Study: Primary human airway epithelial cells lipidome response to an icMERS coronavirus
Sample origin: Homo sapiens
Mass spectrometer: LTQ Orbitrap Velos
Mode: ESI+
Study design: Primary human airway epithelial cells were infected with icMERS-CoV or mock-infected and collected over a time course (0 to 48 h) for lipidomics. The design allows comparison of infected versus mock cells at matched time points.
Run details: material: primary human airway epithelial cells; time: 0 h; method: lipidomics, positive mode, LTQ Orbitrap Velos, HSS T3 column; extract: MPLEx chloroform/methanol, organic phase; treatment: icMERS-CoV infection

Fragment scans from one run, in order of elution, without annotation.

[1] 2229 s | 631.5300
432.418 5
433.360 4
476.518 10
477.439 4
489.575 4
518.436 43
519.470 100
533.512 3
545.607 5
559.613 4
573.497 6
613.495 13
614.564 5
616.604 3

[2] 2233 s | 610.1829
149.045 16
167.055 6
184.073 2
221.084 25
239.094 16
281.050 12
285.009 28
299.061 21
344.976 4
355.069 100
400.984 8
415.036 9
418.994 8
489.056 2

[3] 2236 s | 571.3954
371.296 33
437.122 14
459.797 11
476.410 11
486.263 16
511.313 34
512.318 15
513.437 35
515.503 14
536.361 12
552.766 26
553.646 100
554.559 62
563.162 46

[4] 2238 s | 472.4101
175.131 11
328.218 11
360.364 7
370.995 7
375.358 7
387.217 24
388.110 14
412.290 19
414.317 17
416.225 8
436.124 6
437.337 8
454.286 73
455.343 100

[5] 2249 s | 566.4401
369.421 45
372.375 8
438.375 8
455.451 10
463.247 7
481.234 29
506.347 15
507.283 13
508.441 23
511.540 19
523.284 9
531.348 20
548.364 65
549.487 100

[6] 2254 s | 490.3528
329.268 21
371.245 4
404.847 7
427.371 5
430.201 4
432.669 6
445.495 2
446.429 4
454.431 3
455.418 21
470.954 4
472.483 35
473.409 100
481.380 3

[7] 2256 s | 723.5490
583.439 3
599.603 4
625.591 20
626.754 3
629.598 100
630.561 3
639.207 3
661.378 3
665.598 3
666.225 2
705.486 7
706.629 19
715.021 2

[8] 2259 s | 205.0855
109.089 13
128.171 15
130.129 12
143.086 9
145.080 42
146.833 15
149.144 100
159.147 16
163.099 39
164.102 69
170.926 11
187.190 87

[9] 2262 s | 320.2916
151.879 18
191.121 19
202.235 21
217.155 17
235.081 22
236.203 34
258.110 34
260.150 16
261.257 19
263.986 17
278.343 35
301.320 24
302.294 100
303.262 66

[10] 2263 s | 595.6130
101.898 5
108.044 11
121.027 5
127.959 5
135.827 5
155.026 5
166.935 5
204.142 5
298.310 100
350.040 5
417.947 6
441.213 4
588.023 5

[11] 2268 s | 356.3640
103.138 14
104.127 8
176.158 10
251.932 7
295.277 11
296.332 17
300.317 71
311.248 20
320.247 10
321.331 10
326.307 9
328.366 9
338.335 100
339.247 51

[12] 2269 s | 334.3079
101.078 29
169.109 19
180.121 12
187.171 10
204.137 13
235.141 10
242.102 10
249.104 13
271.255 13
274.021 27
277.096 10
299.364 13
316.182 100
317.109 69
